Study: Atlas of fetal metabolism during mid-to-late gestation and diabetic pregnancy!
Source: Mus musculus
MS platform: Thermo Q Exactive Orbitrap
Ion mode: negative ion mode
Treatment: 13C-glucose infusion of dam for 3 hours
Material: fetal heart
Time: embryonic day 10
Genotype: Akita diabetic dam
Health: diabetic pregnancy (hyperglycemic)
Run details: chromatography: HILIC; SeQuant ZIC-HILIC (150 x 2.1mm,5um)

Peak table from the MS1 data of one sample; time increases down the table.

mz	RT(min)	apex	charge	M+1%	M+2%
648.7003	19.52	2.0e4	-	-	-
664.6741	19.52	2.0e4	-	-	-
526.7619	19.52	1.9e4	-	-	-
506.7511	19.52	1.9e4	-	-	-
444.7790	19.52	1.8e4	-	-	-
588.6981	19.52	1.8e4	-	-	-
134.9240	19.52	1.8e4	-	-	-
582.6906	19.52	1.3e4	-	-	-
416.7625	19.52	1.3e4	-	-	-
358.7984	19.58	1.1e5	-	-	-
480.7360	19.58	7.9e4	-	-	-
420.7988	19.58	5.9e4	-	-	-
292.8269	19.58	3.8e4	-	-	-
414.7646	19.58	3.6e4	-	-	-
360.7963	19.58	3.3e4	-	-	-
580.6923	19.58	2.8e4	-	-	-
482.7338	19.58	2.7e4	-	-	-
458.7553	19.58	2.7e4	-	-	-
436.7728	19.58	2.5e4	-	-	-
496.7100	19.58	2.4e4	-	-	-
374.7722	19.58	2.2e4	-	-	-
542.7355	19.58	2.2e4	-	-	-
338.8141	19.58	2.0e4	-	-	-
520.7543	19.58	1.9e4	-	-	-
566.7169	19.58	1.9e4	-	-	-
626.7186	19.58	1.6e4	-	-	-
182.9431	19.58	1.4e4	-	-	-
522.7249	19.58	1.3e4	-	-	-
336.8165	19.64	7.2e4	-	-	-
422.7968	19.64	1.9e4	-	-	-
125.9584	19.64	1.3e4	-	-	-
94.9916	19.70	3.5e5	-	-	-
156.9382	19.70	1.9e4	-	-	-
222.0198	19.70	1.6e4	-	-	-
172.9158	19.76	4.2e4	-	-	-
182.8979	19.76	3.5e4	-	-	-
298.8759	19.76	3.1e4	-	-	-
254.8621	19.76	1.9e4	-	-	-
184.9511	19.76	1.8e4	-	-	-
232.9042	19.76	1.8e4	-	-	-
486.7854	19.76	1.6e4	-	-	-
482.7614	19.76	1.5e4	-	-	-
380.8212	19.76	1.4e4	-	-	-
378.8008	19.76	1.3e4	-	-	-
376.7992	19.76	1.3e4	-	-	-
324.8553	19.76	1.2e4	-	-	-
256.8631	19.82	2.4e4	-	-	-
364.8474	19.82	2.3e4	-	-	-
404.8397	19.82	1.7e4	-	-	-
320.8334	19.82	1.4e4	-	-	-
185.0267	19.82	1.3e4	-	-	-
484.7650	19.82	1.2e4	-	-	-
162.9591	19.88	2.7e5	-	-	-
400.8667	19.88	2.0e5	-	-	-
440.8591	19.88	5.9e4	-	-	-
456.8331	19.88	5.0e4	-	-	-
194.9047	19.88	4.3e4	-	-	-
522.8043	19.88	3.8e4	-	-	-
105.9345	19.88	2.8e4	-	-	-
424.8275	19.88	2.5e4	-	-	-
143.9141	19.88	2.3e4	-	-	-
644.7427	19.88	1.8e4	-	-	-
470.8116	19.88	1.4e4	-	-	-
103.9975	19.88	1.4e4	-	-	-
372.8769	19.88	1.4e4	-	-	-
360.8258	19.94	2.3e4	-	-	-
426.7945	19.94	1.9e4	-	-	-
402.8195	19.94	1.7e4	-	-	-
296.8553	19.94	1.7e4	-	-	-
362.8274	19.94	1.6e4	-	-	-
468.7899	19.94	1.3e4	-	-	-
94.9916	20.00	3.9e5	-	-	-
282.9022	20.00	5.0e4	-	-	-
238.8880	20.00	4.2e4	-	-	-
240.8890	20.00	3.7e4	-	-	-
344.8515	20.00	3.6e4	-	-	-
410.8220	20.00	3.1e4	-	-	-
280.8814	20.00	2.9e4	-	-	-
174.9167	20.00	2.7e4	-	-	-
388.8662	20.00	2.6e4	-	-	-
348.8738	20.00	2.5e4	-	-	-
450.8147	20.00	2.2e4	-	-	-
466.7879	20.00	1.5e4	-	-	-
346.8533	20.05	2.4e4	-	-	-
327.9840	20.05	2.4e4	-	-	-
393.9556	20.05	2.2e4	-	-	-
304.8596	20.05	2.1e4	-	-	-
454.8379	20.05	1.8e4	-	-	-
386.8457	20.05	1.7e4	-	-	-
308.8813	20.05	1.7e4	-	-	-
322.8944	20.05	1.4e4	-	-	-
287.9919	20.05	1.4e4	-	-	-
322.8702	20.05	1.2e4	-	-	-
210.9251	20.12	1.2e4	-	-	-
182.9795	20.18	2.1e4	-	-	-
334.8952	20.23	2.0e5	-	-	-
344.8753	20.23	1.5e4	-	-	-
438.8637	20.30	1.9e4	-	-	-
366.8867	20.30	1.6e4	-	-	-
292.9076	20.30	1.3e4	-	-	-
266.9285	20.35	9.9e4	-	-	-
418.8645	20.35	1.4e4	-	-	-
372.8921	20.41	3.5e4	-	-	-
306.8964	20.41	2.8e4	-	-	-
294.9028	20.47	2.6e5	-	-	-
206.9487	20.47	2.1e5	-	-	-
246.9290	20.47	6.3e4	-	-	-
264.9076	20.47	4.8e4	-	-	-
250.9189	20.47	1.7e4	-	-	-
436.8437	20.47	1.6e4	-	-	-
240.9491	20.47	1.2e4	-	-	-
224.9147	20.53	7.2e4	-	-	-
312.9133	20.53	7.0e4	-	-	-
332.9001	20.53	3.5e4	-	-	-
306.9209	20.53	3.2e4	-	-	-
312.9009	20.53	3.2e4	-	-	-
288.8857	20.53	2.8e4	-	-	-
311.8899	20.53	1.7e4	-	-	-
612.7940	20.53	1.2e4	-	-	-
171.9590	20.59	5.6e4	-	-	-
262.9072	20.59	4.6e4	-	-	-
434.8407	20.59	2.1e4	-	-	-
352.8934	20.59	1.8e4	-	-	-
236.9329	20.59	1.2e4	-	-	-
200.9562	20.65	1.4e5	-	-	-
158.9426	20.65	6.8e4	-	-	-
328.8781	20.65	6.0e4	-	-	-
272.9211	20.65	4.6e4	-	-	-
394.8486	20.65	3.6e4	-	-	-
330.8797	20.65	2.1e4	-	-	-
182.9456	20.65	2.0e4	-	-	-
378.8723	20.65	1.4e4	-	-	-
367.8806	20.65	1.3e4	-	-	-
182.9368	20.71	6.3e4	-	-	-
370.8715	20.71	2.3e4	-	-	-
291.8942	20.71	2.2e4	-	-	-
417.9743	20.71	1.7e4	-	-	-
118.0076	20.77	1.2e4	-	-	-
184.9510	20.83	1.7e4	-	-	-
260.9232	20.83	1.3e4	-	-	-
300.9157	20.89	2.6e4	-	-	-
247.9110	20.89	1.2e4	-	-	-
178.9742	20.94	3.6e4	-	-	-
182.9345	21.06	7.1e4	-	-	-
182.9870	21.12	5.7e4	-	-	-
234.9439	21.12	4.1e4	-	-	-
300.9038	21.12	2.6e4	-	-	-
298.9396	21.12	1.2e4	-	-	-
166.0604	21.18	1.4e4	-	-	-
94.9916	21.24	5.0e5	-	-	-
120.9708	21.24	1.4e5	-	-	-
160.9634	21.24	3.1e4	-	-	-
136.9607	21.24	2.8e4	-	-	-
184.9512	21.24	1.7e4	-	-	-
182.9979	21.30	1.7e4	-	-	-
134.9841	21.41	9.2e4	-	-	-
234.9561	21.41	1.6e4	-	-	-
280.8724	21.41	1.4e4	-	-	-
166.0604	21.53	1.7e4	-	-	-
118.9501	21.59	4.3e4	-	-	-
258.9471	21.59	1.7e4	-	-	-
252.9426	21.65	1.2e4	-	-	-
194.9512	21.71	9.8e4	-	-	-
176.9407	21.77	2.8e4	-	-	-
294.9107	21.77	2.3e4	-	-	-
184.9310	21.77	2.2e4	-	-	-
78.9576	21.82	3.2e4	-	-	-
192.9183	21.88	2.9e4	-	-	-
123.9450	21.88	2.4e4	-	-	-
194.9633	21.88	2.2e4	-	-	-
192.9746	21.88	2.1e4	-	-	-
254.9306	21.88	1.6e4	-	-	-
96.9586	21.94	1.5e4	-	-	-
182.9954	22.12	1.9e4	-	-	-
134.9597	22.18	4.5e4	-	-	-
154.9583	22.18	3.0e4	-	-	-
156.9474	22.18	2.4e4	-	-	-
152.9255	22.18	2.2e4	-	-	-
232.9487	22.18	1.2e4	-	-	-
172.9690	22.23	1.3e5	-	-	-
196.9401	22.23	2.0e4	-	-	-
258.8908	22.23	2.0e4	-	-	-
354.0410	22.23	1.8e4	-	-	-
183.0279	22.29	3.3e4	-	-	-
296.8815	22.29	2.0e4	-	-	-
141.9650	22.29	1.2e4	-	-	-
94.9915	22.35	5.1e5	-	-	-
182.9372	22.35	6.3e4	-	-	-
168.9598	22.35	5.1e4	-	-	-
182.8967	22.41	3.9e4	-	-	-
154.9708	22.41	3.2e4	-	-	-
152.9821	22.41	2.3e4	-	-	-
234.9318	22.41	2.1e4	-	-	-
268.9194	22.41	1.3e4	-	-	-
288.0695	22.47	2.8e4	-	-	-
208.9525	22.47	1.8e4	-	-	-
74.9923	22.52	4.9e4	-	-	-
148.9604	22.52	2.4e4	-	-	-
214.9327	22.52	1.5e4	-	-	-
240.0214	22.52	1.5e4	-	-	-
266.0375	22.52	1.4e4	-	-	-
243.9797	22.58	3.0e4	-	-	-
90.9699	22.63	2.4e5	-	-	-
156.9417	22.63	2.3e5	-	-	-
222.9139	22.63	1.6e5	-	-	-
140.9641	22.63	9.8e4	-	-	-
180.9569	22.63	8.5e4	-	-	-
176.9347	22.63	6.3e4	-	-	-
114.9501	22.63	5.1e4	-	-	-
268.0704	22.63	3.2e4	-	-	-
305.9934	22.63	3.2e4	-	-	-
256.8897	22.63	2.9e4	-	-	-
280.9046	22.63	2.5e4	-	-	-
190.9177	22.63	2.1e4	-	-	-
158.9746	22.63	1.9e4	-	-	-
284.0478	22.63	1.7e4	-	-	-
188.9532	22.63	1.6e4	-	-	-
99.0185	22.63	1.5e4	-	-	-
198.9165	22.63	1.5e4	-	-	-
165.9420	22.63	1.5e4	-	-	-
142.9617	22.63	1.3e4	-	-	-
227.9149	22.63	1.2e4	-	-	-
109.0392	22.69	8.1e4	-	-	-
83.0236	22.69	5.3e4	-	-	-
136.0501	22.69	4.0e4	-	-	-
125.0341	22.69	3.4e4	-	-	-
148.0502	22.69	2.7e4	-	-	-
122.0345	22.69	2.6e4	-	-	-
113.0341	22.69	2.5e4	-	-	-
134.0345	22.69	2.5e4	-	-	-
121.0392	22.69	2.5e4	-	-	-
114.0182	22.69	2.0e4	-	-	-
97.0392	22.69	2.0e4	-	-	-
107.0236	22.69	1.9e4	-	-	-
371.9644	22.69	1.8e4	-	-	-
290.0163	22.69	1.6e4	-	-	-
152.0450	22.69	1.6e4	-	-	-
95.0236	22.69	1.5e4	-	-	-
411.9571	22.69	1.5e4	-	-	-
110.0345	22.69	1.5e4	-	-	-
140.0451	22.69	1.5e4	-	-	-
124.0501	22.69	1.4e4	-	-	-
139.0498	22.69	1.4e4	-	-	-
175.0610	22.69	1.4e4	-	-	-
92.0240	22.69	1.3e4	-	-	-
415.9906	22.69	1.2e4	-	-	-
106.0396	22.75	1.1e5	-	-	-
132.0552	22.75	2.4e4	-	-	-
166.0602	22.75	2.2e4	-	-	-
163.0611	22.75	1.7e4	-	-	-
107.0348	22.75	1.5e4	-	-	-
91.0286	22.75	1.4e4	-	-	-
82.0283	22.75	1.4e4	-	-	-
120.0552	22.75	1.4e4	-	-	-
150.0657	22.75	1.4e4	-	-	-
116.9384	22.75	1.3e4	-	-	-
339.1987	22.81	1.2e5	-	-	-
143.9141	22.81	3.2e4	-	-	-
311.2945	22.81	2.5e4	-	-	-
376.8591	22.81	1.7e4	-	-	-
94.9915	22.86	3.1e5	-	-	-
116.9270	22.86	3.0e5	-	-	-
325.1832	22.86	2.3e5	1	18	4
311.1678	22.86	2.2e5	1	18	-
194.9046	22.86	9.6e4	-	-	-
250.9468	22.86	9.1e4	-	-	-
297.1520	22.86	8.8e4	1	16	-
235.1204	22.86	7.5e4	1	16	-
254.9183	22.86	6.1e4	-	-	-
265.1472	22.86	3.3e4	-	-	-
117.9272	22.86	3.1e4	-	-	-
354.8772	22.86	2.3e4	-	-	-
182.9960	22.86	2.3e4	-	-	-
361.2588	22.86	1.8e4	-	-	-
234.1489	22.86	1.3e4	-	-	-
195.9046	22.86	1.3e4	-	-	-
276.9004	22.86	1.3e4	-	-	-
257.2387	22.86	1.2e4	-	-	-
170.9955	22.91	1.8e5	-	-	-
490.8724	22.91	1.2e5	-	-	-
492.8695	22.91	9.7e4	-	-	-
182.9546	22.91	7.2e4	-	-	-
488.8753	22.91	5.7e4	-	-	-
328.9240	22.91	4.4e4	-	-	-
292.1911	22.91	4.4e4	-	-	-
308.0566	22.91	3.8e4	-	-	-
318.9036	22.91	3.0e4	-	-	-
286.0124	22.91	2.8e4	-	-	-
221.1536	22.91	2.7e4	-	-	-
314.8850	22.91	2.4e4	-	-	-
166.0758	22.91	2.3e4	-	-	-
406.9008	22.91	1.7e4	-	-	-
207.0108	22.91	1.5e4	-	-	-
428.8722	22.91	1.5e4	-	-	-
253.1438	22.91	1.4e4	-	-	-
235.1328	22.91	1.4e4	-	-	-
148.9510	22.91	1.4e4	-	-	-
447.9944	22.91	1.2e4	-	-	-
235.1805	22.98	1.2e5	1	15	-
172.9566	22.98	8.5e4	-	-	-
182.9901	22.98	8.0e4	-	-	-
189.1304	22.98	7.4e4	-	-	-
226.1801	22.98	3.9e4	-	-	-
494.8666	22.98	3.8e4	-	-	-
139.0055	22.98	3.4e4	-	-	-
133.0643	22.98	3.0e4	-	-	-
160.0753	22.98	3.0e4	-	-	-
316.9064	22.98	2.6e4	-	-	-
247.1807	22.98	2.4e4	-	-	-
307.9944	22.98	1.9e4	-	-	-
236.1647	22.98	1.8e4	-	-	-
347.9866	22.98	1.6e4	-	-	-
195.1017	22.98	1.4e4	-	-	-
248.1647	22.98	1.3e4	-	-	-
248.9723	23.03	3.3e4	-	-	-
336.3260	23.03	3.1e4	-	-	-
105.9344	23.03	2.2e4	-	-	-
278.1865	23.03	2.0e4	-	-	-
167.0524	23.03	1.7e4	-	-	-
329.2873	23.03	1.6e4	-	-	-
158.9102	23.03	1.6e4	-	-	-
176.8422	23.03	1.5e4	-	-	-
444.1971	23.03	1.3e4	-	-	-
123.9006	23.08	3.2e4	-	-	-
167.1176	23.08	2.9e4	-	-	-
163.1113	23.08	2.6e4	-	-	-
160.9101	23.08	1.5e4	-	-	-
233.1901	23.08	1.3e4	-	-	-
219.2097	23.08	1.3e4	-	-	-
183.0802	23.14	1.4e4	-	-	-
184.8929	23.14	1.2e4	-	-	-
294.9027	23.20	1.0e5	-	-	-
334.8951	23.20	8.0e4	-	-	-
312.9133	23.20	4.6e4	-	-	-
400.8666	23.20	4.5e4	-	-	-
310.8767	23.20	4.0e4	-	-	-
120.0440	23.20	2.5e4	-	-	-
350.8690	23.20	2.4e4	-	-	-
166.0289	23.20	2.1e4	-	-	-
416.8405	23.20	1.9e4	-	-	-
330.8936	23.20	1.6e4	-	-	-
483.9454	23.20	1.5e4	-	-	-
505.9893	23.20	1.3e4	-	-	-
277.9236	23.20	1.3e4	-	-	-
193.0968	23.20	1.2e4	-	-	-
440.8588	23.20	1.2e4	-	-	-
182.9350	23.26	8.9e4	-	-	-
184.9319	23.26	2.7e4	-	-	-
146.9646	23.26	2.3e4	-	-	-
237.9312	23.26	1.4e4	-	-	-
182.9300	23.32	4.6e4	-	-	-
182.9270	23.50	2.5e4	-	-	-
116.9329	23.56	2.3e4	-	-	-
167.0523	23.56	2.0e4	-	-	-
77.0129	23.56	1.2e4	-	-	-
373.9803	23.56	1.2e4	-	-	-
114.9348	23.62	4.9e4	-	-	-
184.9515	23.67	2.5e4	-	-	-
182.9373	23.74	8.8e4	-	-	-
224.9294	23.74	3.0e4	-	-	-
184.9368	23.80	6.3e4	-	-	-
184.9329	23.80	2.8e4	-	-	-
290.9015	23.80	2.4e4	-	-	-
258.9201	23.80	1.3e4	-	-	-
109.9404	23.80	1.3e4	-	-	-
182.8989	23.85	2.4e4	-	-	-
396.0244	23.85	2.3e4	-	-	-
166.0454	23.85	1.9e4	-	-	-
139.9366	23.91	4.1e4	-	-	-
185.0266	23.91	1.5e4	-	-	-
183.0287	23.97	4.4e4	-	-	-
141.9362	24.04	1.4e4	-	-	-
186.9322	24.09	2.4e4	-	-	-
182.9786	24.15	1.6e4	-	-	-
182.9810	24.21	1.8e4	-	-	-
167.0524	24.39	2.2e4	-	-	-
182.9269	24.39	1.8e4	-	-	-
182.9903	24.44	8.9e4	-	-	-
87.0436	24.51	1.7e5	-	-	-
182.8958	24.51	3.2e4	-	-	-
320.8943	24.51	1.3e4	-	-	-
166.0312	24.57	2.1e4	-	-	-
169.0858	24.57	1.6e4	-	-	-
169.1217	24.57	1.4e4	-	-	-
166.0455	24.75	2.1e4	-	-	-
298.9125	24.75	1.9e4	-	-	-
183.0289	24.87	5.1e4	-	-	-
197.9565	24.93	1.2e4	-	-	-
128.9954	25.05	3.3e5	-	-	-
166.0602	25.05	2.0e4	-	-	-
106.0395	25.11	5.0e4	-	-	-
184.9313	25.17	3.1e4	-	-	-
79.9555	25.17	2.9e4	-	-	-
166.0386	25.17	1.2e4	-	-	-
182.9786	25.28	2.7e4	-	-	-
182.9451	25.28	2.3e4	-	-	-
182.9875	25.34	9.3e4	-	-	-
182.9465	25.34	2.9e4	-	-	-
166.0599	25.40	2.0e4	-	-	-
166.0785	25.40	1.7e4	-	-	-
